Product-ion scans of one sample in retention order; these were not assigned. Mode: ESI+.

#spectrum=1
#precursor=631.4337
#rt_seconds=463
# Product m/z|abundance
134.9402|20
173.0484|18
187.0779|19
222.9061|20
226.9496|18
239.2381|20
252.8819|17
269.1095|19
324.1785|22
359.8516|20
396.2722|21
431.2803|20
489.5230|19
519.3081|17
569.4081|22
587.7392|17
628.0758|17
631.4351|100

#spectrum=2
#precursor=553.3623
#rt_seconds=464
# Product m/z|abundance
128.9530|46
137.0081|42
158.1134|39
179.0695|34
209.0872|30
225.0747|32
227.0197|46
298.3439|41
305.3040|30
390.4302|30
407.8293|35
445.8221|36
542.6692|35
550.6235|79
551.2104|36
551.3561|40
551.4170|39
551.6411|100

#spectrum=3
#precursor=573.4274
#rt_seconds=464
# Product m/z|abundance
163.0719|10
221.0410|10
228.1397|11
240.9637|12
256.8423|11
346.8104|14
369.8268|10
371.1615|13
375.2279|11
376.1692|12
409.1366|16
445.4145|12
505.3297|12
516.4050|13
528.3136|13
535.8474|11
571.5054|11
573.4313|100

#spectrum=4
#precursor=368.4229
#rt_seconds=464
# Product m/z|abundance
95.0831|11
120.0709|12
132.9891|9
135.9386|14
161.1309|12
189.0020|10
227.9774|19
237.1003|12
267.1086|11
271.1114|13
283.2585|14
324.3147|11
368.4279|100

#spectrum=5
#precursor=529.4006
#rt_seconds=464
# Product m/z|abundance
105.0182|100
107.9655|66
109.0768|93
115.0196|62
133.1016|69
143.0161|89
161.0273|72
179.0791|67
187.0153|67
189.0485|75
212.1717|62
225.0777|69
342.2693|69
359.2214|67
366.9046|64
379.2133|64
417.8094|87
517.2692|72

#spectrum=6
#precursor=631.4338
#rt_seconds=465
# Product m/z|abundance
133.0878|64
155.1542|69
212.2703|56
217.0291|51
226.9565|57
233.0722|53
251.0919|71
252.8675|65
302.1753|53
320.1774|63
354.3230|51
394.2108|58
518.2972|51
529.3389|51
575.3420|100
586.4613|78
628.4052|94
629.4084|57

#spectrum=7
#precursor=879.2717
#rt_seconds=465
# Product m/z|abundance
116.0527|10
117.0601|2
128.1435|3
172.1162|40
173.1194|6
174.1107|2
208.0797|2
268.0232|2
270.0269|2
286.0359|5
288.0342|4
395.1584|1
471.1065|100
472.1108|21
473.1045|49
474.1072|12
475.1023|6
537.3973|3

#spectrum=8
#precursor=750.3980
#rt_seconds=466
# Product m/z|abundance
226.9565|9
251.1043|8
319.0669|8
322.3532|7
333.0702|9
387.2109|7
409.1563|7
521.2188|7
631.4364|16
693.3431|15
694.3478|11
694.3879|7
695.3531|13
696.3434|7
709.3795|100
710.3805|27
711.3777|44
712.3807|8

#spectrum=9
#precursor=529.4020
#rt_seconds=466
# Product m/z|abundance
107.9675|23
115.0238|19
123.1191|20
134.0399|25
143.0103|20
159.0130|20
161.0120|17
161.0701|21
183.0623|21
185.1255|22
215.1447|19
225.0715|18
248.2456|15
342.2697|16
385.1817|15
487.3365|16
516.8477|18
529.4089|100

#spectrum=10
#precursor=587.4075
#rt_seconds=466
# Product m/z|abundance
100.9585|30
128.8354|23
197.1096|36
250.8835|21
308.2948|29
315.1400|32
343.1098|27
371.2708|24
381.2971|24
384.3189|23
423.1840|27
451.2507|24
483.8322|25
527.4260|33
584.5295|23
585.3671|28
585.4008|32
587.4073|100

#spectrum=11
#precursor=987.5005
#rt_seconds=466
# Product m/z|abundance
116.0559|41
153.0638|11
172.1161|89
173.1163|17
174.1095|17
226.9597|11
268.0221|16
286.0347|24
358.8477|12
397.1641|22
430.8047|14
471.1043|100
472.1115|32
473.1050|95
474.1054|33
475.0843|13
476.1050|11
784.6400|10

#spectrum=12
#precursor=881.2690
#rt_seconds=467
# Product m/z|abundance
116.0545|16
128.1452|5
172.1159|47
173.1189|5
174.1128|2
208.0806|2
268.0246|5
286.0374|4
288.0373|4
395.1567|3
410.5063|2
471.1069|100
472.1081|23
473.1047|67
474.1078|15
475.0985|10
476.1084|4
538.3793|2

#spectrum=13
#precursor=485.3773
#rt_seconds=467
# Product m/z|abundance
112.9583|80
125.8372|64
126.1231|24
127.0547|54
172.9017|70
191.0376|98
231.1284|100
305.8953|20
324.0135|84
329.1100|70
329.9879|66
331.1966|88
340.8574|54
399.3047|60
401.0606|66
406.2991|58
415.2703|50
483.3466|62

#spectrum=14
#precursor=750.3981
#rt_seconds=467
# Product m/z|abundance
133.0785|10
263.0836|9
265.1927|9
315.0729|9
331.1432|12
372.4339|8
387.2014|12
577.3293|9
631.4286|10
653.3072|13
676.6549|9
693.3518|12
695.3335|9
709.3813|100
710.3864|49
710.4568|9
711.3777|37
712.3803|29

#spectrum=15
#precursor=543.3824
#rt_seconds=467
# Product m/z|abundance
115.0238|16
117.0886|16
158.9653|15
184.8868|15
212.1629|13
213.1642|16
283.2683|17
292.8611|15
371.2518|17
406.7686|15
431.3173|14
449.7639|19
465.1777|14
497.3836|15
504.8865|16
540.4009|16
541.3506|31
543.3875|100

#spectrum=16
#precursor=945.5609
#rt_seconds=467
# Product m/z|abundance
167.1097|30
172.1123|42
173.1269|21
226.9480|40
227.0783|28
331.8344|21
419.3768|21
431.1660|34
432.1823|36
446.9276|34
495.2287|23
537.3981|100
538.3966|75
539.3901|49
607.3499|23
720.6234|22
943.7218|63
944.0120|22

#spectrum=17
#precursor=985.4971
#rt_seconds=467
# Product m/z|abundance
116.0519|24
128.1473|9
172.1155|49
173.1321|9
208.0834|20
216.9322|10
250.1748|9
268.0193|9
286.0342|10
287.0178|9
288.0311|16
337.8582|10
471.1049|100
472.1112|27
473.1031|59
474.1163|16
475.0924|11
537.3931|11

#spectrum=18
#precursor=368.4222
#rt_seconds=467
# Product m/z|abundance
123.1192|21
150.1330|17
158.0307|24
184.8907|19
200.1053|28
297.0489|18
310.1814|19
325.3333|26
364.7726|29
366.2794|27
368.4256|100

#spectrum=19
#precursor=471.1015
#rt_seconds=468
# Product m/z|abundance
102.0616|9
116.0533|76
116.0764|9
117.0565|13
118.0470|8
128.1417|17
129.9926|11
171.1113|10
172.1160|100
173.0093|8
173.1253|22
195.9799|10
204.0824|8
234.0378|8
241.0797|10
286.0366|8
288.0397|10
471.1064|9

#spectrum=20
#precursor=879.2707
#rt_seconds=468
# Product m/z|abundance
116.0522|37
118.0664|5
172.1178|63
173.1159|6
174.1185|5
226.9689|5
268.0270|7
268.0562|5
286.0333|7
398.1528|5
454.6742|5
471.1058|100
472.1091|42
473.1053|74
474.1050|14
475.0964|17
537.3968|9
876.5156|7

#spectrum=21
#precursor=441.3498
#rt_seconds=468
# Product m/z|abundance
107.9635|84
124.9370|75
140.9926|65
158.9631|57
184.8958|80
198.0864|84
279.2533|69
283.0276|73
300.1308|100
312.7285|16
348.9638|86
371.1565|29
372.1656|27
376.1850|78
380.2104|49
439.3450|59

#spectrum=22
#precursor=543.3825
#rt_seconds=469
# Product m/z|abundance
134.9959|27
204.8635|27
213.1747|34
214.1129|29
225.1854|28
229.1451|25
264.1342|26
268.0692|27
311.1291|39
352.7852|31
374.2881|29
408.2839|40
460.4386|35
497.3826|45
512.8115|34
540.8453|33
541.3964|37
543.3874|100

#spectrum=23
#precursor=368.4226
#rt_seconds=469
# Product m/z|abundance
184.8915|17
190.7932|26
247.1591|18
268.7311|25
281.0488|20
282.2313|11
308.1137|17
312.6792|8
324.3222|6
336.2254|22
368.4256|100

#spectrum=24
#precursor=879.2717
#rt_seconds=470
# Product m/z|abundance
116.0541|25
118.0479|15
128.1452|26
172.1159|99
173.1205|27
175.9537|12
227.2028|11
283.2820|10
288.0370|21
295.1005|12
363.1629|10
466.6861|13
471.1044|100
472.1086|23
473.1075|65
475.0973|20
537.4013|14
538.4011|11

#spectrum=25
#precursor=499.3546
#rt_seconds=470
# Product m/z|abundance
112.1012|14
156.9419|14
166.9813|12
184.8841|11
226.0552|21
226.9568|16
252.8666|15
315.1863|11
326.8035|13
339.1695|12
376.1076|12
427.2682|11
444.2896|14
446.2299|17
453.3338|16
497.2997|11
497.3530|12
499.3619|100

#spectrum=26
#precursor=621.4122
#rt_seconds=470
# Product m/z|abundance
118.9286|19
168.9365|19
216.9207|32
240.9591|29
242.9547|59
311.2918|21
312.3026|19
341.3576|23
350.8177|24
401.2643|19
409.1432|30
437.2114|19
537.3920|32
564.4098|20
578.3380|29
579.3341|37
619.4012|21
621.4175|100

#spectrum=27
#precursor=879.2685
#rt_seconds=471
# Product m/z|abundance
116.0507|18
172.0915|11
172.1146|37
174.1262|12
261.9101|9
265.9753|12
286.0335|27
288.0303|15
317.2000|11
371.1576|9
432.0909|9
466.9268|9
471.1092|100
472.1081|12
473.1031|53
474.1011|32
475.0959|11
537.4028|9

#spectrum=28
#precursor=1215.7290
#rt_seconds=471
# Product m/z|abundance
150.9781|50
158.9656|67
226.9546|73
227.9744|54
228.9611|100
243.9372|53
265.9607|46
409.9100|50
424.2127|46
437.1863|55
437.2571|47
449.0975|47
454.1689|47
472.8634|55
499.3745|53
537.4243|65
549.3569|58
570.6589|47

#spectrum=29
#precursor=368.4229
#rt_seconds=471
# Product m/z|abundance
109.0935|15
111.8590|11
184.1035|18
184.8902|15
282.2611|10
308.0890|7
324.1356|24
324.3219|16
348.1015|13
351.1233|17
352.1796|14
366.1616|10
366.3254|9
368.4261|100

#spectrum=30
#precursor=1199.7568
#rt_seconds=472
# Product m/z|abundance
203.9502|18
219.1745|19
226.9584|26
242.9362|26
360.1500|18
421.1439|19
470.2313|18
488.8276|19
529.3251|18
537.3873|18
568.7491|20
582.9193|20
614.7794|18
675.9360|19
846.8463|18
891.4659|18
922.5498|23
1199.7654|100

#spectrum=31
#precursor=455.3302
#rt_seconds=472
# Product m/z|abundance
107.9695|15
135.0048|20
184.8818|15
207.1025|15
257.1962|15
278.2060|11
320.2553|12
342.2844|15
370.1441|17
371.1672|12
372.1687|13
385.1894|11
414.2607|19
455.3317|100

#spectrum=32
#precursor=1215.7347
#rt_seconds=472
# Product m/z|abundance
134.9979|17
158.9703|15
217.2077|13
226.9502|14
260.9185|14
393.1637|13
524.8510|17
537.3958|14
541.1210|13
666.7969|13
699.3681|17
798.3131|18
883.5373|14
924.7563|17
965.6591|16
1195.6128|14
1214.2244|16
1215.7401|100

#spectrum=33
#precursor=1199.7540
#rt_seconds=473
# Product m/z|abundance
130.9358|8
220.1834|9
238.9516|7
252.1871|7
278.1993|7
302.1437|10
321.8566|7
349.9900|8
417.1744|7
564.2386|9
626.3504|7
703.4321|7
720.8206|10
796.7449|10
876.9356|7
921.5695|7
1093.8820|7
1199.7676|100

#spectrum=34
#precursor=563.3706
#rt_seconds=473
# Product m/z|abundance
184.8889|38
226.9456|26
236.1601|26
243.0703|23
252.8834|19
261.1726|19
270.9308|23
292.8784|21
339.0847|25
351.2161|23
417.1378|19
481.2133|25
503.4294|27
549.4307|21
560.3844|28
561.3298|20
561.3983|41
563.3755|100

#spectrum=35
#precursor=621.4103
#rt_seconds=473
# Product m/z|abundance
169.9466|11
170.9340|11
182.9384|10
200.8689|11
212.2091|11
216.9232|20
240.9628|21
242.9568|12
292.2316|12
324.2749|11
409.1200|12
411.1483|13
498.9247|13
618.4203|17
618.4316|16
619.3908|20
619.4528|10
621.4154|100

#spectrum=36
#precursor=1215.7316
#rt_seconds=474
# Product m/z|abundance
158.9678|11
195.0444|15
226.9478|11
282.9667|17
311.0722|13
359.8851|12
390.8585|12
400.8770|12
418.9935|12
498.1959|11
506.9814|11
620.7047|11
646.4433|11
701.8336|12
733.5728|11
831.7958|11
993.8919|11
1215.7410|100

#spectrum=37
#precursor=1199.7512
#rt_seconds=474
# Product m/z|abundance
144.0192|10
163.0743|8
219.1728|9
220.1686|10
226.9505|10
252.8798|9
333.0898|9
405.8576|11
485.8217|9
538.3928|9
549.8834|9
565.2272|11
576.4398|10
581.0747|8
741.5237|8
901.6014|11
922.5969|9
1199.7582|100

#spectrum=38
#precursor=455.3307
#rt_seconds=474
# Product m/z|abundance
129.9878|47
177.1117|49
184.8907|59
226.9655|47
249.1306|63
258.2186|47
303.1409|59
321.1215|41
327.2745|47
336.2904|41
360.8562|40
371.1442|37
380.9473|41
407.3024|46
417.2720|41
427.4815|54
451.2802|20
455.3331|100

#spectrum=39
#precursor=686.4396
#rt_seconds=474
# Product m/z|abundance
171.0667|25
175.0332|23
201.1313|30
210.0257|20
256.2267|28
298.2780|21
329.2722|25
331.2435|21
343.1318|24
381.2868|32
383.9989|22
438.1725|21
473.4082|23
562.5427|23
577.2812|21
649.3766|21
684.4663|29
686.4455|100

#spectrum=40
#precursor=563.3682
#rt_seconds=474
# Product m/z|abundance
152.0804|30
159.1510|27
171.9686|27
177.0828|39
184.8858|25
253.0223|25
253.9920|25
256.1280|23
258.2730|27
321.7995|29
369.2486|27
372.1725|27
392.2448|24
437.2107|26
457.1125|29
475.3676|30
501.3817|32
561.4030|100

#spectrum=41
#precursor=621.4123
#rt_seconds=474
# Product m/z|abundance
183.7793|27
202.0808|27
213.0072|25
240.9566|47
242.9584|47
271.1537|35
311.3036|28
311.3085|41
352.7956|26
399.2369|27
487.3451|33
567.2542|28
618.3275|33
618.4034|26
618.4573|28
619.3950|53
619.4498|72
621.4139|100

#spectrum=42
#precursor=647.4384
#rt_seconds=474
# Product m/z|abundance
106.0691|53
114.8935|50
174.0735|51
174.0918|64
185.8899|56
216.1501|54
241.1086|46
252.8608|47
270.9931|50
280.1581|78
309.8974|45
516.3907|49
535.3208|48
584.3912|51
614.3838|49
644.4561|55
645.5175|46
647.4388|100

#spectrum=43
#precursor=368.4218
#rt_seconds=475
# Product m/z|abundance
98.0105|21
120.0838|14
138.9812|20
184.8845|9
187.0858|21
198.9974|21
238.1370|6
242.8966|14
245.7587|15
264.0593|12
268.2675|25
282.2708|9
309.0990|18
323.1576|13
324.3286|14
357.0552|11
366.2106|9
368.4197|100

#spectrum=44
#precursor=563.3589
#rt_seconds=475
# Product m/z|abundance
133.0880|47
151.0740|69
152.0723|40
158.9683|56
173.0826|36
179.0691|84
182.1427|43
186.8849|41
189.9118|42
226.9626|51
240.0981|40
241.0798|46
276.1324|41
291.8957|40
377.3480|40
452.2529|41
560.3995|50
561.3984|100

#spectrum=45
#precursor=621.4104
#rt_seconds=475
# Product m/z|abundance
163.1103|58
178.1440|65
188.9448|49
217.8629|62
219.1751|100
240.9598|53
241.9676|48
242.9542|45
276.0762|54
291.1548|55
296.3291|49
340.3617|51
389.2361|47
409.1533|64
553.8591|47
617.4417|98
619.4290|48
619.8340|47

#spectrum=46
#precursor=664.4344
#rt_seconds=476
# Product m/z|abundance
122.0969|18
184.8823|15
212.0879|17
283.2666|20
311.2915|18
329.2009|13
369.2458|17
412.0813|13
482.9845|21
507.3234|13
538.5005|12
589.4977|13
633.5054|13
661.3374|24
661.4670|13
661.4795|15
662.3600|26
664.4361|100

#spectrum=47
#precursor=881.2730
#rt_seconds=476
# Product m/z|abundance
116.0497|24
128.1453|28
172.1150|64
173.1149|23
174.1157|22
220.9703|21
225.0840|24
226.9661|39
268.0069|23
286.0392|29
384.9600|22
438.0404|23
471.1054|100
473.1033|95
474.0853|29
474.1216|23
475.1110|28
542.0535|24

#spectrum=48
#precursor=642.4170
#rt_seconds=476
# Product m/z|abundance
104.8838|8
129.9836|8
133.0862|10
182.9605|9
184.8904|9
188.1168|9
194.0566|10
243.1579|9
260.1386|9
283.2673|19
287.0297|8
311.2857|13
312.3099|8
371.1529|8
477.3299|9
534.3084|8
639.3930|10
642.4242|100

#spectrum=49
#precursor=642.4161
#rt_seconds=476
# Product m/z|abundance
195.0520|7
205.1600|8
227.1239|7
229.1267|8
231.1289|8
283.2639|19
284.2815|8
285.2791|9
302.2068|7
311.2967|12
320.1458|9
414.2538|8
477.3220|7
596.5693|8
620.8056|8
628.7454|8
632.9445|8
642.4235|100

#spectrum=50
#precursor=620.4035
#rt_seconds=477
# Product m/z|abundance
142.9825|48
168.0866|56
192.0297|60
219.1781|52
231.9042|56
242.9551|49
284.8100|56
310.3188|60
348.7893|54
367.1225|54
409.1598|52
411.1500|54
463.1120|100
527.3542|49
570.8356|46
577.3231|73
617.3262|67
618.3760|48

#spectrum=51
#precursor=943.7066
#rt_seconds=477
# Product m/z|abundance
116.0552|21
158.9632|29
195.1089|17
283.2622|16
328.1509|19
380.1718|20
391.2895|16
465.2088|16
556.3773|17
607.3414|28
633.5555|16
685.3508|18
719.4539|23
720.4922|27
722.6138|17
831.5991|36
832.5937|27
943.7156|100

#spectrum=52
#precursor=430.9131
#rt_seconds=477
# Product m/z|abundance
137.1318|38
140.9596|29
164.0828|26
184.8850|23
200.8581|25
203.1494|25
203.8422|39
223.0848|24
271.2003|40
304.1163|33
311.2971|100
312.3040|41
313.3167|26
373.3340|36
384.6828|17
416.1721|45
421.8595|31
429.3300|23

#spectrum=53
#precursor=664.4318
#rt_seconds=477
# Product m/z|abundance
144.0626|43
283.2610|64
302.1377|38
305.1689|42
311.2945|84
329.2479|37
372.1659|38
379.2178|43
434.3119|37
435.1045|42
456.3438|37
477.3193|36
493.3182|39
620.3990|74
629.4093|45
643.5034|37
661.4613|100
662.4896|62

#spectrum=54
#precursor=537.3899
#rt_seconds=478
# Product m/z|abundance
147.0785|13
156.0132|12
184.8947|14
219.8826|13
240.9560|12
243.9404|11
281.1421|13
284.7243|15
294.7963|11
329.2439|19
337.8326|14
369.0772|12
369.2110|14
465.2426|13
534.3329|14
534.3788|12
535.0876|11
537.3951|100

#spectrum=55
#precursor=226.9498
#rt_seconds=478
# Product m/z|abundance
116.9703|54
128.0686|56
159.0910|50
167.8311|20
168.9028|57
170.0844|49
171.1060|34
183.0993|100
184.1008|41
185.1085|97
195.1031|51
196.1132|44
211.0976|40
225.1393|61

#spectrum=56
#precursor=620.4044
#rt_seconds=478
# Product m/z|abundance
160.1320|5
184.8929|5
188.9583|5
259.1858|5
265.9616|4
372.1693|6
409.1810|6
430.2354|6
493.3265|5
506.9822|5
531.3466|5
577.3634|4
595.6890|7
609.2600|5
611.4186|5
617.4213|9
618.3168|5
620.4109|100

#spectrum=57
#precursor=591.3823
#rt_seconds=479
# Product m/z|abundance
114.9577|23
174.0974|25
185.8902|27
203.0301|26
266.1434|22
282.2813|22
287.1137|24
365.2178|22
367.2861|26
369.2148|22
428.4910|25
449.2917|23
479.2759|22
487.4206|24
546.0872|24
589.2507|30
589.4329|40
591.3910|100

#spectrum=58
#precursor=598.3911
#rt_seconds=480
# Product m/z|abundance
129.9858|5
145.9006|6
158.9658|6
164.9864|5
184.8931|6
225.1137|5
255.1262|5
268.2713|5
348.3804|5
365.2218|6
436.1678|6
445.3141|6
542.9711|7
583.2927|7
585.4886|5
592.3569|5
596.3672|5
598.4000|100

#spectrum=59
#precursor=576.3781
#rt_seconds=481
# Product m/z|abundance
122.0925|6
123.1018|7
128.9532|7
182.8260|6
186.8959|7
197.1325|5
219.1222|7
225.1199|6
272.9798|7
284.8456|5
335.9557|6
412.4492|9
530.2698|7
569.3246|6
573.4049|10
573.5363|7
574.5370|5
576.3865|100

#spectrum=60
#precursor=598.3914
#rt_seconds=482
# Product m/z|abundance
129.9859|70
147.0932|76
153.0741|81
174.9390|68
219.9922|76
261.1155|72
292.1849|78
312.3384|91
353.2043|91
358.1101|70
381.9864|83
412.2512|81
426.2615|68
458.2849|100
463.1764|78
505.3528|68
578.4360|76
595.4131|70

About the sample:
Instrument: maXis
Preparation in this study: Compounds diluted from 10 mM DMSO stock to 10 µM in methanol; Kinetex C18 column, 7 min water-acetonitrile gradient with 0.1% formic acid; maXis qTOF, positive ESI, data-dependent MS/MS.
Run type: standard
Method: Bruker maXis qTOF, positive ESI, C18 reversed phase LC-MS/MS
Data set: NIH Natural Products Library
